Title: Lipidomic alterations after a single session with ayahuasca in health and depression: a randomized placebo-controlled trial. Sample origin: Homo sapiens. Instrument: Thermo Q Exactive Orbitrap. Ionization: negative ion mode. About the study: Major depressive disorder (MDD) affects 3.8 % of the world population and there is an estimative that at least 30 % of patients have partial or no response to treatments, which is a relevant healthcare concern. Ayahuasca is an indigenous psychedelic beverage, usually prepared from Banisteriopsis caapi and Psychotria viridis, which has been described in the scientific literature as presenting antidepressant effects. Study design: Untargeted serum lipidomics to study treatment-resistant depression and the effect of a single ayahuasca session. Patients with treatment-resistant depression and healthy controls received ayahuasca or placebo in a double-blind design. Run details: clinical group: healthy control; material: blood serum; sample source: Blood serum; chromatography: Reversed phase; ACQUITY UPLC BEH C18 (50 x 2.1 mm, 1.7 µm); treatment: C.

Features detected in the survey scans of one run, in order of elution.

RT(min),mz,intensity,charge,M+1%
12.82,261.1344,2.7e5,-,-
12.82,567.2943,2.4e5,-,-
12.82,275.1137,2.1e5,-,-
12.82,267.1237,2.1e5,-,-
12.82,594.3130,1.8e5,-,-
12.83,159.9755,4.9e5,-,-
12.83,307.0954,4.6e5,-,-
12.83,383.1434,4.4e5,-,-
12.83,323.0903,3.2e5,-,-
12.83,452.2139,3.1e5,-,-
12.83,325.1059,2.9e5,-,-
12.83,351.1578,2.9e5,-,-
12.83,435.2150,2.9e5,-,-
12.83,341.2227,2.6e5,-,-
12.83,419.2648,2.6e5,-,-
12.83,355.1761,2.4e5,-,-
12.83,385.2234,2.4e5,-,-
12.83,334.9704,2.4e5,-,-
12.83,480.2081,2.4e5,-,-
12.83,208.0155,2.3e5,-,-
12.83,371.2800,2.2e5,-,-
12.83,381.2047,2.2e5,-,-
12.83,387.2384,2.1e5,-,-
12.83,415.1739,2.0e5,-,-
12.84,327.1905,3.8e5,-,-
12.84,508.2396,3.5e5,-,-
12.84,511.3303,3.2e5,-,-
12.84,287.9943,3.2e5,-,-
12.84,424.1796,2.9e5,-,-
12.84,403.2697,2.8e5,-,-
12.84,337.1059,2.8e5,-,-
12.84,434.2032,2.4e5,-,-
12.84,469.2206,2.4e5,-,-
12.84,481.2209,2.3e5,-,-
12.84,425.1948,2.2e5,-,-
12.84,439.2103,2.2e5,-,-
12.84,156.9809,2.1e5,-,-
12.84,357.1319,2.0e5,-,-
12.85,397.1620,3.8e5,-,-
12.85,552.2661,2.4e5,-,-
